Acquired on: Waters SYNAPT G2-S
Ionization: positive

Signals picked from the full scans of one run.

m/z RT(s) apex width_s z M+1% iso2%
240.233 1100 8.3e3 5 1 16 -
343.296 1100 3.2e3 5 1 23 -
346.311 1100 1.4e3 8 1 28 -
365.278 1100 7.5e2 2 - - -
452.426 1100 6.6e2 4 - - -
404.307 1101 6.8e2 6 - - -
355.071 1101 9.6e2 3 - - -
352.059 1103 7.5e2 6 - - -
353.353 1103 7.8e2 4 - - -
490.412 1103 7.8e2 7 - - -
551.387 1104 7.1e2 7 - - -
466.317 1104 7.7e2 6 - - -
281.051 1106 1.2e3 7 - - -
473.324 1107 2.3e3 40 - - -
550.327 1107 6.2e2 5 - - -
434.239 1107 7.7e2 10 - - -
268.300 1108 7.6e2 28 - - -
473.826 1110 1.2e3 8 - - -
374.256 1111 8.9e2 3 1 21 -
373.257 1111 7.0e2 10 - - -
450.819 1112 1.1e3 10 - - -
474.325 1113 6.2e2 7 - - -
550.334 1115 8.0e2 10 - - -
433.096 1115 6.5e2 8 - - -
371.102 1116 9.9e2 9 - - -
394.105 1116 7.1e2 13 - - -
207.033 1117 6.4e2 20 - - -
309.327 1117 1.0e3 6 - - -
452.421 1118 1.1e3 8 - - -
463.248 1118 7.9e2 9 - - -
563.347 1119 1.3e3 16 - - -
473.825 1121 1.2e3 44 - - -
434.241 1121 6.9e2 5 - - -
451.324 1122 6.9e2 5 - - -
709.534 1125 7.2e2 4 - - -
344.280 1125 8.2e5 6 1 19 2
687.553 1125 9.0e3 4 1 37 9
442.248 1125 2.8e3 6 1 27 5
183.175 1125 7.8e2 5 - - -
366.262 1126 7.1e3 6 1 18 5
285.206 1126 6.1e3 6 1 16 -
85.029 1126 2.4e3 6 - - -
524.252 1126 6.4e2 4 - - -
307.189 1126 3.9e3 6 1 21 -
460.219 1126 6.3e2 5 - - -
345.217 1127 6.6e2 6 - - -
450.819 1127 1.4e3 10 2 55 -
466.317 1127 8.3e2 12 1 22 -
507.321 1127 6.6e2 5 - - -
367.266 1128 9.9e2 2 - - -
633.390 1128 6.5e2 19 1 46 -
551.387 1128 6.3e2 11 - - -
373.256 1128 7.8e2 2 - - -
452.319 1129 8.2e2 6 - - -
374.256 1130 8.9e2 7 - - -
452.820 1130 6.5e2 1 - - -
425.079 1132 8.8e2 8 - - -
450.344 1132 7.9e2 6 - - -
478.266 1133 8.1e2 3 - - -
466.817 1133 6.2e2 3 2 42 -
545.347 1136 6.5e2 10 - - -
157.975 1136 7.0e2 10 - - -
272.259 1138 6.3e2 5 - - -
268.300 1141 7.8e2 7 - - -
490.411 1141 7.2e2 27 1 21 -
467.122 1141 7.1e2 10 1 42 27
433.097 1143 6.3e2 15 - - -
353.055 1144 7.0e2 4 - - -
434.238 1146 7.6e2 3 - - -
404.308 1146 8.6e2 1 - - -
489.409 1147 1.9e3 46 - - -
466.317 1147 6.8e2 4 - - -
223.064 1147 7.5e2 13 - - -
337.359 1148 6.2e2 4 - - -
566.281 1150 6.6e2 4 - - -
282.052 1150 6.2e2 9 - - -
372.757 1151 1.3e3 4 - - -
478.269 1151 6.4e2 5 - - -
563.348 1152 7.5e2 2 - - -
351.198 1152 6.3e2 1 - - -
563.354 1153 6.7e2 1 - - -
305.304 1155 2.2e3 12 - - -
304.301 1156 8.9e3 16 - - -
410.290 1157 1.0e3 14 - - -
394.105 1158 8.8e2 7 1 25 -
466.316 1158 7.3e2 10 2 63 -
545.351 1159 6.9e2 5 - - -
452.425 1161 1.0e3 2 - - -
450.344 1161 7.8e2 5 - - -
373.258 1161 6.7e2 3 - - -
404.307 1162 7.0e2 4 - - -
463.247 1163 7.6e2 7 - - -
451.319 1163 8.2e2 3 - - -
283.264 1165 6.6e2 4 - - -
451.321 1167 8.0e2 3 - - -
551.385 1167 8.1e2 1 - - -
426.406 1167 1.3e3 44 - - -
404.308 1168 6.4e2 2 - - -
351.195 1169 7.2e2 20 - - -
158.013 1169 6.3e2 20 - - -
410.290 1171 7.5e2 7 - - -
545.349 1171 7.2e2 6 - - -
452.317 1172 8.8e2 1 2 50 -
346.311 1172 1.6e3 8 1 37 -
519.324 1172 6.4e2 2 - - -
372.756 1173 9.4e2 12 - - -
158.998 1173 6.5e2 1 - - -
463.247 1174 7.5e2 12 - - -
433.096 1175 7.3e2 15 - - -
450.821 1175 1.0e3 3 1 35 -
452.317 1175 7.1e2 4 1 25 -
358.296 1177 8.8e2 5 1 27 -
410.291 1177 9.4e2 5 - - -
158.997 1180 8.0e2 5 - - -
490.411 1180 7.2e2 11 1 27 -
223.065 1180 7.1e2 4 - - -
242.285 1180 6.3e2 13 - - -
410.793 1180 7.0e2 2 - - -
467.123 1181 7.3e2 11 - - -
394.105 1182 8.4e2 18 - - -
545.351 1183 7.4e2 8 - - -
268.300 1183 8.4e2 30 - - -
230.248 1185 1.2e3 52 1 14 -
158.013 1185 7.0e2 6 - - -
353.055 1185 6.9e2 1 - - -
434.241 1185 6.6e2 14 - - -
352.058 1186 8.7e2 7 - - -
452.318 1187 6.9e2 2 - - -
207.033 1188 6.9e2 13 - - -
353.058 1189 6.8e2 2 - - -
337.358 1189 6.8e2 8 - - -
490.411 1189 6.5e2 10 - - -
452.319 1189 7.3e2 4 2 40 -
434.240 1194 6.9e2 9 - - -
348.326 1196 6.4e2 7 - - -
372.756 1196 6.2e2 8 - - -
452.319 1196 8.0e2 1 - - -
433.097 1196 7.4e2 14 - - -
471.321 1197 9.8e2 6 1 31 -
372.757 1197 7.9e2 3 - - -
448.218 1197 1.7e3 4 - - -
371.102 1197 1.1e3 43 - - -
431.191 1198 7.7e2 5 - - -
489.245 1198 1.2e3 3 - - -
317.198 1199 7.4e2 4 2 43 -
415.212 1199 6.5e2 4 - - -
451.321 1200 8.1e2 4 - - -
395.102 1200 6.7e2 3 - - -
335.344 1200 9.1e2 2 - - -
268.264 1200 2.7e3 6 1 20 -
371.328 1200 2.0e3 4 1 30 -
473.825 1201 1.3e3 4 - - -
473.265 1202 2.5e3 5 - - -
467.123 1202 7.0e2 11 - - -
474.268 1202 9.8e2 5 - - -
309.327 1203 1.2e3 18 - - -
434.240 1205 7.0e2 2 - - -
353.353 1205 9.1e2 12 - - -
478.266 1206 6.9e2 21 - - -
410.291 1206 8.5e2 9 - - -
450.820 1206 1.3e3 7 - - -
352.058 1207 9.4e2 13 - - -
452.421 1211 1.1e3 16 - - -
299.163 1212 1.0e3 8 - - -
59.061 1212 6.3e2 9 - - -
292.228 1212 7.8e2 6 - - -
399.251 1213 4.4e3 12 1 20 -
457.304 1213 9.4e2 8 1 38 -
463.247 1214 7.3e2 10 - - -
421.233 1214 1.1e3 7 1 18 -
545.349 1215 8.8e2 7 - - -
473.828 1215 7.6e2 2 - - -
545.354 1217 6.5e2 3 1 58 -
279.280 1217 7.8e2 13 - - -
288.254 1219 1.1e3 5 - - -
394.108 1222 7.5e2 2 - - -
434.242 1224 8.1e2 2 1 33 -
341.272 1224 6.4e2 6 - - -
478.267 1225 6.8e2 6 - - -
451.320 1225 8.9e2 4 2 42 -
372.756 1226 1.1e3 1 - - -
515.347 1227 1.1e3 8 - - -
434.242 1228 7.3e2 5 - - -
319.285 1229 1.3e3 12 1 30 -
479.276 1229 9.9e2 10 - - -
341.270 1230 9.3e2 7 - - -
353.353 1230 6.9e2 2 - - -
478.265 1230 7.6e2 9 - - -
534.255 1230 8.6e3 5 1 26 6
539.210 1230 1.5e3 6 - - -
576.285 1231 1.4e3 4 1 30 8
351.195 1231 9.7e2 3 - - -
517.228 1231 1.2e3 5 - - -
575.282 1231 4.9e3 6 - - -
576.286 1232 1.2e3 1 - - -
452.422 1232 1.2e3 9 - - -
467.123 1234 8.3e2 12 - - -
507.321 1235 6.3e2 2 - - -
394.105 1235 9.8e2 2 - - -
523.301 1235 8.5e2 2 1 27 -
353.353 1235 7.2e2 4 - - -
434.240 1236 7.2e2 8 - - -
466.317 1238 8.2e2 4 - - -
281.052 1239 1.8e3 83 - - -
410.291 1239 9.4e2 2 1 23 -
425.076 1239 1.1e3 16 - - -
519.322 1239 7.3e2 1 - - -
283.264 1239 6.7e2 10 - - -
353.356 1239 6.3e2 1 - - -
545.350 1240 1.1e3 3 - - -
433.096 1240 6.8e2 9 - - -
523.303 1241 1.9e3 9 - - -
363.311 1242 1.6e3 9 1 26 -
301.286 1242 1.1e3 13 - - -
385.293 1243 1.3e3 8 1 28 -
395.763 1243 7.7e2 2 - - -
410.290 1243 8.5e2 3 - - -
429.319 1244 8.3e2 4 - - -
240.233 1244 1.1e3 6 - - -
353.056 1245 6.3e2 7 - - -
466.318 1245 6.8e2 5 - - -
352.060 1245 6.7e2 2 - - -
256.965 1245 6.3e2 2 - - -
429.320 1246 8.8e2 4 - - -
567.327 1247 8.8e2 3 1 27 -
353.352 1247 6.2e2 3 - - -
223.064 1247 1.0e3 7 - - -
207.033 1247 6.2e2 8 - - -
450.819 1248 1.0e3 24 - - -
404.307 1249 6.2e2 8 - - -
85.029 1249 9.8e2 9 - - -
373.251 1249 9.6e2 2 - - -
470.282 1250 7.0e2 6 1 43 -
434.241 1251 6.9e2 7 - - -
372.312 1251 6.6e5 8 1 21 2
394.293 1251 6.6e3 7 1 19 6
313.238 1251 3.5e3 8 1 24 -
743.615 1251 3.1e3 4 1 49 15
335.220 1251 2.4e3 7 1 25 -
451.322 1251 7.2e2 5 - - -
424.363 1251 7.6e2 11 - - -
765.597 1251 7.0e2 4 1 26 -
372.244 1253 4.6e3 6 1 25 11
372.340 1254 1.4e3 8 - - -
407.337 1255 7.4e2 9 - - -
223.064 1256 6.3e2 5 - - -
468.394 1256 7.6e2 3 - - -
372.758 1256 7.5e2 3 - - -
466.315 1256 6.5e2 2 - - -
478.265 1257 6.8e2 7 - - -
301.285 1258 9.7e2 8 - - -
490.411 1258 6.8e2 7 - - -
468.390 1258 8.6e2 5 1 29 -
373.258 1258 6.2e2 7 - - -
512.416 1259 7.0e2 6 1 36 -
346.311 1260 6.5e2 5 - - -
473.346 1261 9.7e2 1 - - -
451.319 1261 6.9e2 3 - - -
309.327 1263 1.1e3 25 - - -
426.406 1263 1.4e3 30 - - -
329.316 1264 7.2e2 2 - - -
317.198 1264 6.3e2 3 - - -
353.353 1265 9.0e2 6 - - -
467.123 1266 9.0e2 8 - - -
556.444 1268 6.2e2 4 - - -
426.408 1270 1.1e3 2 - - -
452.319 1271 7.8e2 1 - - -
450.820 1271 1.2e3 4 - - -
394.107 1271 7.2e2 2 - - -
434.240 1272 7.5e2 19 - - -
407.222 1273 6.9e2 2 - - -
207.033 1273 6.9e2 13 - - -
394.105 1274 9.2e2 15 - - -
395.258 1274 7.2e2 3 - - -
353.055 1275 7.2e2 2 - - -
327.338 1275 6.3e2 2 - - -
433.097 1275 9.6e2 5 1 31 -
478.265 1276 7.7e2 3 - - -
410.290 1277 7.1e2 12 - - -
463.246 1277 8.0e2 10 - - -
466.319 1278 8.2e2 3 - - -
335.343 1278 1.3e3 89 - - -
223.064 1278 8.6e2 30 - - -
595.358 1279 7.2e2 6 - - -
551.331 1279 6.9e2 11 - - -
473.826 1283 9.5e2 10 - - -
355.071 1283 1.6e3 69 - - -
317.199 1284 6.9e2 3 - - -
466.318 1285 7.0e2 5 - - -
304.300 1286 6.8e2 10 - - -
282.052 1286 6.7e2 4 - - -
395.764 1286 6.3e2 7 - - -
450.819 1287 1.1e3 12 2 34 -
614.484 1287 6.6e2 2 - - -
346.311 1287 6.6e2 7 - - -
242.285 1288 6.5e2 25 - - -
454.436 1288 6.4e2 6 - - -
410.291 1289 8.4e2 5 2 55 -
372.756 1289 6.6e2 8 - - -
621.294 1290 7.4e2 5 - - -
352.058 1291 1.3e3 3 - - -
473.827 1291 1.0e3 4 - - -
457.351 1291 6.9e2 10 - - -
223.065 1291 6.4e2 1 - - -
633.389 1291 6.4e2 5 - - -
620.291 1291 2.3e3 5 - - -
463.247 1293 7.4e2 5 - - -
661.317 1293 1.2e3 6 1 31 -
452.421 1295 1.4e3 38 - - -
395.261 1297 1.0e3 18 - - -
348.327 1297 1.8e3 7 1 24 -
595.360 1298 7.3e2 15 - - -
353.056 1300 6.8e2 5 - - -
473.826 1301 9.8e2 12 - - -
346.311 1302 1.3e3 20 - - -
451.320 1302 8.7e2 2 - - -
426.406 1302 1.5e3 43 - - -
570.457 1302 7.5e2 12 - - -
425.079 1302 7.4e2 2 - - -
434.240 1302 7.2e2 8 - - -
371.102 1303 1.4e3 48 - - -
595.359 1303 6.5e2 7 - - -
393.104 1304 2.7e3 91 - - -
425.076 1304 1.2e3 30 - - -
381.286 1305 1.5e3 18 - - -
452.318 1305 6.8e2 2 - - -
450.821 1305 8.5e2 3 - - -
373.258 1305 6.3e2 1 - - -
410.290 1306 7.0e2 3 1 30 -
490.412 1306 6.8e2 3 - - -
545.349 1307 9.5e2 6 - - -
351.057 1307 3.3e3 60 - - -
309.327 1308 1.1e3 12 - - -
467.123 1310 7.4e2 21 - - -
433.096 1312 8.3e2 6 - - -
434.241 1312 7.1e2 4 - - -
332.332 1314 2.0e3 25 - - -
372.756 1314 7.3e2 3 - - -
482.407 1314 6.3e2 1 - - -
433.255 1315 8.3e2 5 - - -
335.126 1316 8.8e2 14 - - -
410.291 1317 6.8e2 6 - - -
526.432 1317 7.4e2 13 - - -
333.335 1317 6.8e2 5 - - -
467.122 1320 8.2e2 3 - - -
545.350 1321 1.4e3 8 - - -
434.236 1321 7.3e2 4 - - -
348.327 1321 4.7e3 8 1 29 4
551.388 1321 6.4e2 3 - - -
473.826 1322 8.0e2 20 - - -
478.270 1322 6.5e2 2 - - -
395.101 1322 6.2e2 2 - - -
433.254 1324 6.7e2 5 - - -
268.303 1326 6.4e2 3 - - -
467.123 1327 8.6e2 11 - - -
450.819 1329 1.1e3 2 - - -
373.258 1330 6.2e2 1 - - -
433.256 1331 6.3e2 7 - - -
451.320 1331 6.2e2 6 - - -
317.199 1331 7.0e2 2 - - -
614.484 1331 7.1e2 5 - - -
395.264 1332 6.4e2 3 1 32 -
372.756 1332 8.0e2 5 - - -
111.092 1333 6.4e2 3 - - -
519.320 1334 6.3e2 9 - - -
352.060 1334 8.6e2 3 - - -
467.123 1334 7.2e2 12 - - -
372.311 1335 8.1e2 3 - - -
570.458 1336 6.7e2 5 1 40 -
545.344 1336 7.6e2 2 - - -
434.242 1337 7.9e2 2 - - -
473.825 1337 7.5e2 5 - - -
346.311 1337 6.7e2 8 - - -
279.092 1341 9.0e2 3 - - -
473.826 1341 9.3e2 12 - - -
450.819 1342 9.5e2 17 - - -
410.290 1343 8.5e2 1 1 18 -
140.002 1343 6.3e2 7 - - -
373.258 1347 6.7e2 2 - - -
432.253 1349 2.2e3 97 - - -
473.829 1349 7.0e2 2 - - -
407.221 1350 7.0e2 9 - - -
545.349 1350 9.0e2 10 - - -
450.821 1351 8.1e2 8 1 22 -
450.817 1352 8.1e2 4 - - -
434.243 1356 6.6e2 4 - - -
452.424 1358 6.7e2 1 - - -
352.059 1358 6.5e2 1 - - -
426.407 1358 6.2e2 8 - - -
434.240 1362 9.7e2 5 1 33 -
433.237 1363 2.7e3 66 - - -
386.327 1364 1.3e3 15 - - -
432.253 1364 2.3e3 39 1 24 -
477.263 1365 2.7e3 96 1 37 -
317.198 1367 6.2e2 3 2 33 -
407.222 1368 6.4e2 2 - - -
463.248 1372 8.9e2 24 - - -
434.239 1372 8.2e2 5 - - -
434.240 1375 8.0e2 10 - - -
351.195 1377 1.3e3 36 - - -
407.222 1391 6.6e2 3 - - -
434.244 1394 6.3e2 1 - - -
432.253 1402 1.2e3 9 - - -
432.255 1413 7.9e2 2 1 25 -
432.253 1419 8.3e2 5 - - -
